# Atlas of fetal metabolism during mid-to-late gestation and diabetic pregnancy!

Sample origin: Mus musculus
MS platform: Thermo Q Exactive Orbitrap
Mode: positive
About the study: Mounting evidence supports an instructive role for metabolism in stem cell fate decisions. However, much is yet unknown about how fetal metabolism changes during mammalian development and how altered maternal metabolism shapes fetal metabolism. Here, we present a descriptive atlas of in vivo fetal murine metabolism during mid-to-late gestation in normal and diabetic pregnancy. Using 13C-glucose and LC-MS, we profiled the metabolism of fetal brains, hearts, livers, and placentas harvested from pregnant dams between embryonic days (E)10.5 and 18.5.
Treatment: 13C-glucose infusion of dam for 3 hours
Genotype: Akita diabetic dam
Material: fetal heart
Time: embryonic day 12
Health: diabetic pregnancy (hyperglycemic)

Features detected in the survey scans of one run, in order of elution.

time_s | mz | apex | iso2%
1430 | 202.9632 | 1.0e4 | -
1430 | 169.0015 | 9.8e3 | -
1430 | 216.9788 | 7.2e3 | -
1430 | 194.0048 | 5.1e3 | -
1430 | 212.1372 | 4.6e3 | -
1430 | 322.0357 | 4.5e3 | -
1430 | 196.9946 | 4.3e3 | -
1430 | 170.9970 | 4.2e3 | -
1430 | 119.0856 | 3.9e3 | -
1433 | 366.0727 | 4.6e3 | -
1433 | 212.0530 | 4.5e3 | -
1433 | 244.9321 | 3.8e3 | -
1433 | 179.1061 | 3.4e3 | -
1437 | 194.9969 | 3.0e4 | -
1437 | 393.2844 | 4.0e3 | -
1437 | 361.2109 | 3.9e3 | -
1440 | 198.0079 | 4.4e3 | -
1444 | 193.0015 | 7.8e4 | -
1444 | 210.0280 | 1.3e4 | -
1444 | 244.2625 | 5.3e3 | -
1448 | 315.1482 | 3.2e3 | -
1451 | 181.0141 | 4.1e3 | -
1451 | 185.1280 | 3.5e3 | -
1451 | 228.0061 | 3.2e3 | -
1455 | 193.1430 | 4.6e3 | -
1455 | 324.1431 | 3.5e3 | -
1459 | 268.1532 | 3.6e3 | -
1459 | 128.0705 | 3.5e3 | -
1462 | 212.0730 | 7.5e3 | -
1466 | 371.3144 | 3.1e3 | -
1469 | 536.1634 | 4.3e3 | -
1469 | 170.0810 | 3.6e3 | -
1473 | 456.0189 | 3.4e3 | -
1473 | 164.1068 | 3.3e3 | -
1477 | 194.1536 | 8.7e3 | -
1477 | 306.2990 | 3.4e3 | -
1480 | 137.0247 | 4.4e3 | -
1480 | 190.1160 | 4.0e3 | -
1484 | 171.1196 | 6.4e3 | -
1484 | 212.1179 | 5.2e3 | -
